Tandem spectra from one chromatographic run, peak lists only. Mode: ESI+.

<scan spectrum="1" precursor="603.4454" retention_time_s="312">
<mz_values>139.115 161.129 163.113 228.133 259.090 265.171 293.197 333.216 337.100 365.132 367.110 393.318 395.071 416.254 447.292 456.222 463.317 502.367 507.428 525.401 543.333 558.017 563.264 600.019 600.385 601.379 601.419 603.444</mz_values>
<intensity_values>3.6 3.7 3.0 3.6 2.6 2.6 3.3 3.6 6.1 8.4 3.0 5.9 3.3 4.0 4.2 3.0 2.6 5.1 2.6 4.2 3.3 3.4 2.8 3.7 4.0 5.3 7.0 100.0</intensity_values>
</scan>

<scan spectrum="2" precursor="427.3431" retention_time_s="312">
<mz_values>91.052 117.951 133.099 139.103 207.177 210.156 212.243 220.137 256.221 273.170 353.327 371.255 407.365 410.492 425.283 427.341</mz_values>
<intensity_values>4.8 4.8 3.7 8.1 7.9 4.8 3.9 6.5 4.6 5.0 5.0 5.5 6.3 3.5 3.9 100.0</intensity_values>
</scan>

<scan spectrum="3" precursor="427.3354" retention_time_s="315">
<mz_values>81.066 83.075 97.098 115.073 119.082 123.073 137.008 170.097 175.111 211.146 228.024 231.058 258.116 271.210 286.190 311.236 340.273 345.282 363.293 371.336 381.315 393.348 411.363 412.381 425.209 425.243 425.319 427.339</mz_values>
<intensity_values>3.3 3.8 7.8 2.9 3.2 3.0 4.3 4.6 2.8 2.9 2.9 3.5 3.3 3.3 3.6 2.9 3.9 2.8 3.0 4.1 3.0 3.5 14.3 4.1 3.3 3.5 5.8 100.0</intensity_values>
</scan>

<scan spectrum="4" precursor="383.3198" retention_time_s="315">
<mz_values>87.041 105.065 149.057 158.984 175.100 214.173 252.225 286.992 332.696 347.294 381.104 381.133 381.219</mz_values>
<intensity_values>77.4 67.7 80.6 77.4 90.3 100.0 61.3 83.9 80.6 54.8 54.8 80.6 87.0</intensity_values>
</scan>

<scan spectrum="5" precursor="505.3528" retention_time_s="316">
<mz_values>83.082 125.059 131.069 157.014 178.894 211.093 215.180 223.095 243.119 289.242 293.154 299.138 337.101 343.062 361.344 393.208 461.349 465.214 467.392 486.145 489.353 501.332 502.352 503.322 503.370 505.347</mz_values>
<intensity_values>4.7 3.7 6.2 3.9 4.1 3.4 3.4 3.9 3.2 3.2 4.8 3.0 4.1 5.6 3.7 11.4 3.4 4.3 3.7 3.7 3.5 3.0 5.2 3.0 8.8 100.0</intensity_values>
</scan>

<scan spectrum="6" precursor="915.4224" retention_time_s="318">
<mz_values>259.033 315.094 527.243 601.310 602.315 603.317</mz_values>
<intensity_values>3.2 3.4 6.2 100.0 29.1 10.6</intensity_values>
</scan>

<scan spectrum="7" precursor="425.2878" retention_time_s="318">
<mz_values>126.954 129.066 145.098 149.043 162.977 191.109 233.082 255.065 265.251 284.037 333.238 349.180 365.127 407.331 423.251 423.338 425.289</mz_values>
<intensity_values>1.4 2.0 3.4 2.4 1.3 1.7 2.2 1.3 1.6 2.8 1.6 1.8 1.8 2.0 1.8 1.6 100.0</intensity_values>
</scan>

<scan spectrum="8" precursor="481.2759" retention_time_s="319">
<mz_values>89.060 133.071 133.085 173.129 175.145 194.130 221.109 240.888 243.173 243.208 249.151 266.297 271.083 297.239 301.156 301.292 312.252 318.187 425.224 425.340 443.353 444.356 461.363 465.338 479.267 479.352 479.393 481.275</mz_values>
<intensity_values>6.3 4.5 6.1 5.4 5.8 4.5 11.5 7.6 5.4 5.2 4.1 5.0 5.8 5.6 4.7 4.7 6.1 5.4 4.7 5.4 23.3 4.3 5.0 5.2 8.9 6.0 8.9 100.0</intensity_values>
</scan>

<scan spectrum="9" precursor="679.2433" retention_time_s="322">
<mz_values>337.104 338.108 365.138 366.140 367.143 667.560</mz_values>
<intensity_values>45.1 10.0 100.0 14.0 3.3 3.5</intensity_values>
</scan>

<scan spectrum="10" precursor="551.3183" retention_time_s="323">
<mz_values>131.065 162.150 165.129 187.122 211.026 224.196 241.076 247.924 281.045 283.126 325.293 337.108 340.172 344.068 364.288 365.143 365.215 399.209 421.870 481.353 494.007 525.286 548.261 548.346 549.034 549.305 549.380 551.318</mz_values>
<intensity_values>9.5 5.6 5.3 6.7 7.0 5.6 5.8 4.7 5.8 5.3 5.8 6.3 6.5 4.7 5.3 7.0 5.3 5.1 7.0 4.9 5.3 7.4 5.6 8.4 7.9 16.3 27.7 100.0</intensity_values>
</scan>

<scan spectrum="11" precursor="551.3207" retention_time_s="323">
<mz_values>149.132 152.067 155.008 163.006 193.117 267.072 301.045 337.109 350.160 351.009 356.839 359.260 367.252 424.126 449.250 450.256 478.276 478.719 495.256 513.392 527.341 533.446 548.056 548.591 549.302 549.352 549.387 551.319</mz_values>
<intensity_values>2.1 2.1 2.1 3.3 2.1 2.8 2.4 3.4 2.3 2.1 2.2 2.3 2.1 2.2 5.8 2.1 2.4 2.0 5.2 2.1 3.4 2.1 2.1 2.0 9.5 7.9 4.1 100.0</intensity_values>
</scan>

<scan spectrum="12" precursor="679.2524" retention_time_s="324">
<mz_values>209.193 337.106 338.106 339.109 365.137 366.141 367.139 469.360 627.540</mz_values>
<intensity_values>3.2 53.1 12.1 3.9 100.0 32.4 5.1 4.0 3.2</intensity_values>
</scan>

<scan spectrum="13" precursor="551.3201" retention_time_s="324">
<mz_values>123.082 131.070 147.007 192.117 220.114 238.968 283.252 343.222 372.100 395.202 395.334 408.232 418.266 471.375 482.217 495.257 509.302 528.976 535.751 536.376 544.489 548.394 548.612 549.065 549.300 549.377 549.448 551.323</mz_values>
<intensity_values>3.2 3.6 2.9 2.8 2.7 2.6 3.4 2.8 2.6 2.8 2.8 3.5 2.8 2.7 3.0 2.6 4.9 2.7 2.9 2.7 2.7 3.8 3.1 3.9 15.2 10.2 2.6 100.0</intensity_values>
</scan>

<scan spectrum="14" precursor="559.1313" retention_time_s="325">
<mz_values>149.056 156.019 173.132 191.114 221.141 223.070 224.067 227.013 247.120 282.085 283.051 324.822 350.278 357.071 358.075 372.097 393.263 409.240 431.118 443.322 482.065 493.314 534.066 544.097 557.294 557.363 557.395 559.132</mz_values>
<intensity_values>2.2 1.7 1.8 2.6 1.7 3.6 1.8 1.8 1.8 2.2 2.6 2.2 2.2 2.0 2.4 1.9 1.7 2.1 3.4 2.0 1.8 2.0 1.9 2.0 4.5 2.5 2.8 100.0</intensity_values>
</scan>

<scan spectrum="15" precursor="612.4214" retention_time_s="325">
<mz_values>117.086 185.121 195.136 215.020 225.042 230.170 264.248 283.271 284.279 318.915 331.196 337.114 356.085 359.167 371.115 427.278 449.253 496.204 503.345 511.312 511.378 528.519 559.134 590.198 605.738 609.335 610.340 612.413</mz_values>
<intensity_values>5.8 6.2 5.5 8.4 6.7 7.4 7.9 8.6 8.6 6.5 5.5 4.8 4.8 5.5 5.0 8.6 8.2 5.5 5.3 5.8 5.0 4.8 7.7 4.8 5.3 6.0 6.0 100.0</intensity_values>
</scan>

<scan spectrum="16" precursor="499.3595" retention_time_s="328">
<mz_values>107.961 155.014 169.055 173.020 227.157 229.046 246.857 256.132 267.167 279.234 311.210 325.313 333.166 334.089 363.285 415.346 421.295 442.223 453.990 462.215 469.127 497.293 497.370 499.360</mz_values>
<intensity_values>5.1 6.3 4.7 7.0 3.7 6.5 4.9 4.5 5.9 6.1 5.7 3.7 3.3 4.1 3.9 4.7 3.9 3.9 4.1 3.7 4.3 8.0 14.9 100.0</intensity_values>
</scan>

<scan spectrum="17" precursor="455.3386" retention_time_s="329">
<mz_values>83.082 123.037 147.106 163.149 165.052 165.159 172.986 173.077 205.127 221.150 225.089 237.164 245.230 249.057 253.255 337.191 366.906 371.105 379.812 389.362 436.056 437.341 438.341 452.323 453.234 453.310 453.359 455.338</mz_values>
<intensity_values>6.5 6.2 6.5 7.3 6.5 7.9 9.5 5.7 5.7 8.7 6.2 6.2 8.4 9.5 6.5 7.3 6.2 8.7 7.3 6.2 6.2 28.8 6.5 8.7 6.2 11.7 8.7 100.0</intensity_values>
</scan>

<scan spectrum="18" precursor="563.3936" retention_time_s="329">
<mz_values>98.100 129.043 152.081 165.086 171.137 172.128 174.047 207.099 207.136 208.103 208.139 229.994 249.141 250.147 251.128 266.142 267.153 268.170 298.135 319.251 395.232 399.002 403.088 560.426 561.311 561.355 561.412 563.391</mz_values>
<intensity_values>8.7 8.7 10.3 22.7 9.8 6.9 7.4 17.4 100.0 7.7 13.5 8.2 8.7 6.9 20.3 8.7 28.0 7.7 36.9 9.0 8.7 8.2 7.7 42.2 10.8 9.5 20.1 40.1</intensity_values>
</scan>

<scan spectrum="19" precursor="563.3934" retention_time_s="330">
<mz_values>115.082 165.089 169.197 181.050 207.096 207.137 208.106 208.139 227.130 237.107 238.121 250.138 251.128 265.254 267.155 298.137 309.273 409.250 427.135 453.096 467.388 505.215 547.445 560.188 560.415 561.320 561.414 563.398</mz_values>
<intensity_values>6.8 21.8 7.5 7.8 9.5 100.0 7.3 24.8 7.0 6.8 8.3 6.8 17.0 25.8 14.2 27.8 9.7 13.7 7.0 8.8 8.3 7.3 8.0 7.3 12.0 13.0 24.5 49.2</intensity_values>
</scan>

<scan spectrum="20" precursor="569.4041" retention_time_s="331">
<mz_values>135.072 177.118 186.035 191.114 195.977 253.014 259.132 265.215 268.131 311.121 320.250 391.234 419.210 443.319 469.311 470.354 473.223 508.688 511.243 523.170 524.351 566.476 566.559 566.605 567.381 567.436 567.879 569.401</mz_values>
<intensity_values>6.1 6.9 6.6 4.3 4.8 7.4 6.1 5.1 5.3 5.9 7.6 4.6 4.8 5.9 4.3 5.1 4.3 6.1 4.8 4.6 5.1 10.4 7.6 5.1 16.0 5.9 6.1 100.0</intensity_values>
</scan>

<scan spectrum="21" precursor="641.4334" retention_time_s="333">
<mz_values>117.091 153.005 157.102 166.127 175.131 180.187 217.105 233.173 285.292 305.157 320.063 337.105 338.111 365.122 365.146 373.293 383.126 391.349 409.272 477.235 505.264 566.297 604.189 638.206 638.410 638.444 638.540 641.438</mz_values>
<intensity_values>5.5 8.6 5.5 9.0 7.4 5.7 5.5 5.7 7.1 5.9 6.2 12.4 6.7 5.0 6.2 5.0 5.9 8.3 5.0 5.7 6.4 5.9 5.9 5.0 5.5 5.9 5.2 100.0</intensity_values>
</scan>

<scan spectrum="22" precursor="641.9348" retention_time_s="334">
<mz_values>115.072 117.088 121.021 175.135 179.119 186.122 233.928 325.197 337.082 339.222 356.305 389.285 433.325 477.344 537.207 549.009 580.239 583.336 590.435 594.346 607.428 620.798 637.443 638.426 639.377 639.620 640.427 641.934</mz_values>
<intensity_values>11.4 15.2 10.9 13.0 14.1 20.1 13.0 26.1 16.8 14.7 19.0 12.0 12.5 19.6 15.8 14.1 12.5 17.4 12.5 12.5 14.1 12.5 19.6 29.9 40.7 13.6 48.4 100.0</intensity_values>
</scan>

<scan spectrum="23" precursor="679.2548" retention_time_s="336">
<mz_values>337.108 338.106 365.137 366.142 677.431</mz_values>
<intensity_values>40.4 12.7 100.0 21.3 3.9</intensity_values>
</scan>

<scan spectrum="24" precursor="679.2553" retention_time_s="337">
<mz_values>95.081 337.106 338.111 365.135 366.142 367.145 676.431 676.945 677.464</mz_values>
<intensity_values>3.0 38.4 5.3 100.0 34.4 4.5 4.4 6.0 4.2</intensity_values>
</scan>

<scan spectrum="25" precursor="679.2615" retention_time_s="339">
<mz_values>259.117 301.803 337.105 338.119 365.138 366.141 367.148</mz_values>
<intensity_values>3.1 3.1 48.5 7.0 100.0 27.7 3.4</intensity_values>
</scan>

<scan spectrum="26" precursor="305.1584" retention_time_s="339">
<mz_values>80.943 97.098 107.068 139.146 160.122 219.113 222.880 282.890 305.154</mz_values>
<intensity_values>7.6 7.9 8.2 11.2 5.8 6.4 6.1 4.9 100.0</intensity_values>
</scan>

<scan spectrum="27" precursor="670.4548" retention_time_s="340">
<mz_values>123.118 157.099 175.132 244.175 267.014 313.113 317.186 325.202 326.231 338.123 365.132 373.175 376.249 429.087 505.340 507.938 509.385 570.458 587.692 637.433 653.445 664.822 667.445 667.785 668.137 668.465 668.797 670.454</mz_values>
<intensity_values>11.1 5.7 5.9 6.7 5.0 4.8 7.4 5.7 5.0 5.9 6.3 4.8 6.5 10.9 6.3 4.8 5.0 4.8 5.3 4.8 6.1 5.0 18.1 25.0 18.5 18.3 17.7 100.0</intensity_values>
</scan>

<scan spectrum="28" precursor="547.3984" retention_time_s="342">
<mz_values>108.053 131.081 163.077 207.099 208.106 221.113 222.112 227.082 235.125 251.161 263.109 267.014 282.150 305.141 319.225 332.297 333.247 337.117 358.169 370.265 394.255 411.359 488.397 524.911 526.405 533.909 545.356 547.406</mz_values>
<intensity_values>7.4 9.7 7.8 25.9 7.4 100.0 7.8 8.1 14.6 11.0 9.1 8.4 24.6 10.0 23.6 7.8 9.4 8.7 8.1 7.8 8.1 10.0 8.7 7.8 8.4 7.8 8.7 13.9</intensity_values>
</scan>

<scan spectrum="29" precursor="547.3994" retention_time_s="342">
<mz_values>93.067 97.088 108.052 125.101 151.110 167.027 191.144 193.120 207.000 207.098 208.101 216.023 221.116 223.124 235.124 251.161 275.083 282.146 298.345 319.239 331.300 337.241 393.258 419.244 524.400 544.400 545.344 547.394</mz_values>
<intensity_values>20.5 26.5 37.9 18.9 18.2 22.0 40.9 18.9 18.9 100.0 28.0 21.2 24.2 25.0 25.8 40.2 27.3 72.0 26.5 23.5 31.1 23.5 25.8 21.2 30.3 22.7 20.5 62.9</intensity_values>
</scan>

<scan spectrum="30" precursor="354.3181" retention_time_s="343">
<mz_values>77.000 95.014 99.058 112.117 117.069 128.095 129.072 131.090 147.084 147.107 148.085 179.165 188.132 189.129 213.160 239.211 253.100 258.866 313.292 315.304 331.305 332.306 332.346 333.297 336.311 349.307 352.219 354.322</mz_values>
<intensity_values>6.2 5.3 8.9 4.5 4.9 5.9 4.2 8.3 6.4 4.2 4.9 5.5 4.7 4.5 4.5 4.7 5.5 4.9 18.5 5.3 100.0 24.0 5.7 5.7 8.3 5.3 5.3 25.5</intensity_values>
</scan>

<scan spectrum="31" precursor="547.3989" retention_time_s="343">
<mz_values>108.052 133.105 134.082 149.054 191.131 192.984 199.005 207.095 235.131 245.243 251.160 261.151 269.223 282.148 297.332 299.343 319.222 337.100 446.995 455.253 461.350 481.097 500.092 519.413 525.407 527.414 545.381 547.404</mz_values>
<intensity_values>31.1 22.3 26.2 24.3 37.9 23.3 32.0 100.0 29.1 26.2 82.5 31.1 23.3 46.6 23.3 22.3 44.7 35.9 23.3 23.3 22.3 23.3 26.2 22.3 29.1 24.3 48.5 94.2</intensity_values>
</scan>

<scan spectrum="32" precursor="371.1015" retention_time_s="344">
<mz_values>91.058 95.006 105.029 109.088 149.055 151.041 199.917 223.065 224.929 229.156 240.944 247.243 266.999 285.012 286.012 287.008 291.270 299.054 300.090 303.019 327.203 334.300 355.068 356.073 357.068 368.055 369.300 371.100</mz_values>
<intensity_values>6.6 6.8 10.1 5.6 6.6 9.4 7.7 6.6 5.6 5.6 5.6 6.1 7.0 26.7 7.5 7.7 5.9 12.2 5.6 12.2 6.1 8.9 100.0 29.3 25.3 5.6 12.6 11.0</intensity_values>
</scan>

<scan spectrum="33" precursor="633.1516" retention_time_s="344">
<mz_values>133.087 137.104 149.087 223.064 225.064 286.008 286.810 299.059 335.222 355.065 356.073 357.067 357.121 358.055 359.065 361.027 365.142 371.104 372.109 373.103 374.100 426.339 447.123 448.114 467.350 592.037 631.416 633.148</mz_values>
<intensity_values>1.5 1.6 1.6 5.5 4.3 1.5 1.5 3.2 1.7 2.3 3.9 4.6 2.0 2.2 1.9 2.0 2.9 1.9 3.7 13.8 3.7 1.9 3.9 2.9 2.0 1.6 2.1 100.0</intensity_values>
</scan>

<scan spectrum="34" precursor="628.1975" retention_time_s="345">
<mz_values>223.062 224.060 225.039 225.067 239.092 281.049 285.010 287.002 297.088 298.093 299.063 300.060 337.100 355.069 356.071 357.066 358.075 371.101 372.104 373.104 374.099 429.079 445.123 446.121 447.118 624.032 625.029 625.523</mz_values>
<intensity_values>33.0 18.2 14.2 9.6 8.7 23.4 25.2 9.9 22.3 7.0 28.9 7.6 10.1 72.2 19.9 35.4 9.8 100.0 29.5 24.7 7.0 7.6 13.1 14.4 8.5 12.7 28.0 6.4</intensity_values>
</scan>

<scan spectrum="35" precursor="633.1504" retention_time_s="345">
<mz_values>108.083 115.071 117.090 128.060 148.046 178.107 223.066 224.062 225.043 286.017 298.082 299.058 299.084 343.017 355.072 356.090 357.067 371.099 372.096 373.100 374.099 375.080 423.336 431.085 461.383 629.461 630.467 633.151</mz_values>
<intensity_values>1.3 1.8 3.2 1.4 1.3 1.2 6.7 1.3 1.2 2.6 1.2 1.8 1.7 1.3 1.5 2.3 5.1 4.5 2.9 5.6 3.0 2.2 1.4 1.3 1.3 1.7 2.1 100.0</intensity_values>
</scan>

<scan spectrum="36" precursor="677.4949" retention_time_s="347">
<mz_values>87.040 108.083 117.087 166.134 175.134 204.155 233.176 337.108 338.110 365.137 366.141 600.435 674.500 675.451</mz_values>
<intensity_values>4.4 4.6 3.1 3.3 10.5 6.5 8.7 60.5 8.9 100.0 25.7 3.5 3.5 3.5</intensity_values>
</scan>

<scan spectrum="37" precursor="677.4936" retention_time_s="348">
<mz_values>108.083 117.090 137.106 166.126 175.132 204.151 233.174 262.705 337.104 338.109 365.136 366.140 367.267 426.302 674.473 675.510</mz_values>
<intensity_values>3.8 11.1 6.1 5.1 12.4 4.9 14.0 3.0 54.8 5.3 100.0 18.9 4.8 3.3 4.0 3.8</intensity_values>
</scan>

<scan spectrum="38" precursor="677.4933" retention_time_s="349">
<mz_values>108.083 117.090 137.105 146.109 157.123 166.125 175.131 204.153 213.131 234.180 262.195 291.222 320.233 337.103 338.105 365.135 366.142 367.142 425.311</mz_values>
<intensity_values>16.1 8.9 15.6 5.8 3.2 8.7 11.3 4.5 3.5 3.9 5.7 4.0 3.5 37.1 11.5 100.0 13.7 3.8 3.8</intensity_values>
</scan>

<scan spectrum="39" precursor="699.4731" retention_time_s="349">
<mz_values>137.965 168.114 209.052 252.032 324.973 331.226 337.074 346.766 351.286 355.074 368.909 385.169 387.240 389.293 469.371 481.201 499.141 614.905 672.406 681.518 683.604 688.982 696.622 697.228 697.442 697.507 697.971 699.478</mz_values>
<intensity_values>4.2 4.6 5.0 4.4 5.0 4.8 4.6 5.4 4.2 4.4 6.6 10.2 4.4 7.1 4.2 4.8 5.0 5.6 4.6 4.4 6.0 5.0 4.6 7.3 8.3 11.6 7.3 100.0</intensity_values>
</scan>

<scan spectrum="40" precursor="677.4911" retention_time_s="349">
<mz_values>108.084 117.091 166.127 175.133 204.154 233.179 262.194 337.104 338.105 365.137 366.138</mz_values>
<intensity_values>6.9 3.8 4.6 6.5 5.6 4.7 3.3 59.5 5.6 100.0 20.4</intensity_values>
</scan>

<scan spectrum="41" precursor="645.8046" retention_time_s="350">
<mz_values>99.078 108.083 115.069 116.982 117.088 159.150 166.121 171.013 175.132 203.149 204.157 262.197 289.196 291.195 307.280 331.227 337.104 350.271 373.311 391.300 475.193 597.498 625.497 643.449 643.487 643.550 643.591 644.013</mz_values>
<intensity_values>13.7 17.9 12.4 9.3 31.3 11.0 11.7 9.6 21.0 8.9 13.1 22.0 8.9 15.8 14.4 12.0 100.0 13.1 9.6 32.0 19.9 10.0 15.1 14.1 18.6 11.3 33.0 12.7</intensity_values>
</scan>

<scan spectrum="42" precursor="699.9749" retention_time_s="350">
<mz_values>149.096 175.131 208.143 218.116 225.038 246.987 261.045 337.098 350.350 353.045 355.078 383.194 383.319 399.367 489.257 617.612 638.389 639.412 650.341 653.323 664.303 696.015 696.749 697.385 697.459 697.498 698.461 699.975</mz_values>
<intensity_values>7.5 9.0 7.5 15.8 7.9 7.9 9.8 31.6 7.9 9.4 8.3 9.0 7.9 10.5 7.9 9.4 9.4 8.3 8.6 8.3 9.4 10.1 9.0 9.8 13.2 14.3 74.0 100.0</intensity_values>
</scan>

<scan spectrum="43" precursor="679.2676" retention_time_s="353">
<mz_values>175.129 243.100 337.103 338.110 365.137 366.142 367.139</mz_values>
<intensity_values>3.5 3.2 61.9 10.3 100.0 22.2 3.9</intensity_values>
</scan>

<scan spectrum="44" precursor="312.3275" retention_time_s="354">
<mz_values>102.082 115.964 116.102 149.057 155.100 158.014 187.144 193.103 201.127 207.074 237.065 237.234 254.145 312.327</mz_values>
<intensity_values>8.2 5.8 9.8 25.3 7.3 9.1 4.9 7.9 17.1 12.8 4.9 8.5 7.0 100.0</intensity_values>
</scan>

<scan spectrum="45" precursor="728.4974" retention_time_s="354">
<mz_values>151.112 157.100 190.903 201.147 214.757 238.146 273.180 306.227 336.185 337.104 338.109 339.106 389.261 409.024 414.306 429.292 447.287 503.333 537.412 550.006 671.504 685.458 697.158 725.436 726.367 726.458 728.498</mz_values>
<intensity_values>4.5 4.6 3.1 4.9 4.9 3.1 4.1 4.6 3.1 100.0 14.0 3.1 3.3 3.1 12.9 4.9 5.3 4.2 3.4 3.8 3.1 3.5 3.1 5.2 3.3 5.2 45.6</intensity_values>
</scan>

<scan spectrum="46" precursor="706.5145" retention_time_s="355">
<mz_values>87.042 101.092 108.082 115.071 117.088 137.102 166.126 173.117 175.133 188.915 204.151 224.176 233.173 239.237 262.198 262.719 263.198 291.108 337.102 351.182 365.140 366.134 367.238 426.265 541.389 565.504 649.745 679.003</mz_values>
<intensity_values>13.0 17.8 19.8 11.3 19.8 17.6 26.1 8.8 42.5 8.2 25.2 16.7 35.1 8.5 9.9 9.4 10.5 11.3 21.5 8.2 100.0 26.1 8.8 9.4 9.4 8.8 9.4 8.8</intensity_values>
</scan>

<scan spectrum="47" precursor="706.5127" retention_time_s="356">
<mz_values>99.077 108.083 115.078 117.085 117.104 137.105 146.109 157.124 158.126 166.125 173.083 175.130 193.155 195.147 204.147 224.168 233.174 252.188 262.199 291.216 337.110 337.244 365.135 366.135 407.280 425.308 703.437 703.532</mz_values>
<intensity_values>9.3 27.2 9.1 23.1 8.4 35.3 7.6 24.6 8.1 12.2 8.1 27.0 7.4 14.3 22.2 8.4 20.0 10.5 15.5 11.7 27.2 9.8 100.0 33.2 8.4 21.5 13.4 8.8</intensity_values>
</scan>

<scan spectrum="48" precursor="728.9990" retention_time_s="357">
<mz_values>87.039 108.084 217.104 302.208 337.107 352.255 358.069 414.309 415.302 463.228 484.305 518.045 542.843 616.212 622.023 664.426 685.437 689.933 693.334 697.565 704.028 713.340 725.464 725.975 726.989 727.397 727.489 728.998</mz_values>
<intensity_values>4.1 6.9 4.3 4.9 14.5 5.0 4.1 12.0 7.3 3.9 3.8 3.7 3.8 4.1 4.2 5.7 4.2 3.5 3.5 4.1 3.5 4.6 3.7 5.0 3.9 3.5 34.6 100.0</intensity_values>
</scan>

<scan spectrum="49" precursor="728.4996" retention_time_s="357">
<mz_values>79.044 117.090 177.118 177.159 185.131 186.126 229.205 289.210 299.241 302.214 320.084 337.095 351.151 378.336 389.246 395.376 414.294 463.062 490.542 603.408 654.225 654.991 668.393 724.960 725.522 725.957 726.474 728.493</mz_values>
<intensity_values>5.3 13.1 5.5 4.2 3.8 5.3 6.5 3.6 4.9 3.8 5.8 7.5 3.8 4.9 4.0 4.0 6.2 3.8 4.4 4.4 4.5 5.1 4.2 4.4 4.2 4.7 7.6 100.0</intensity_values>
</scan>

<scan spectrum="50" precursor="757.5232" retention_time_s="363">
<mz_values>115.073 118.095 157.103 157.122 158.113 205.193 212.049 225.064 227.129 289.025 291.118 291.219 334.044 343.183 351.243 406.357 418.976 495.684 508.302 558.936 560.512 622.440 742.937 747.283 753.525 755.058 755.504 757.514</mz_values>
<intensity_values>4.4 4.4 5.7 2.8 2.9 3.2 3.2 2.9 3.2 2.8 3.1 2.9 2.6 2.9 2.6 2.6 2.6 3.4 2.5 2.5 2.6 2.6 3.2 2.5 3.1 5.7 8.3 100.0</intensity_values>
</scan>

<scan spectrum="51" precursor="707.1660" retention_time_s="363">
<mz_values>87.043 223.070 225.058 244.167 248.843 297.092 298.094 299.063 300.058 335.219 337.102 355.066 356.075 357.066 359.081 360.029 365.138 366.147 372.100 373.090 374.098 384.837 441.275 446.125 447.115 651.572 699.168 707.165</mz_values>
<intensity_values>4.6 5.9 9.1 4.5 4.1 3.4 4.3 4.2 3.6 6.0 8.4 4.3 14.6 13.5 3.7 7.1 32.4 12.5 5.1 3.3 5.5 3.3 3.1 4.3 9.6 4.2 3.5 100.0</intensity_values>
</scan>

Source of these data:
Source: Homo sapiens
Instrument: maXis
Material: feces
Clinical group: healthy
Project: DrugMetabolism
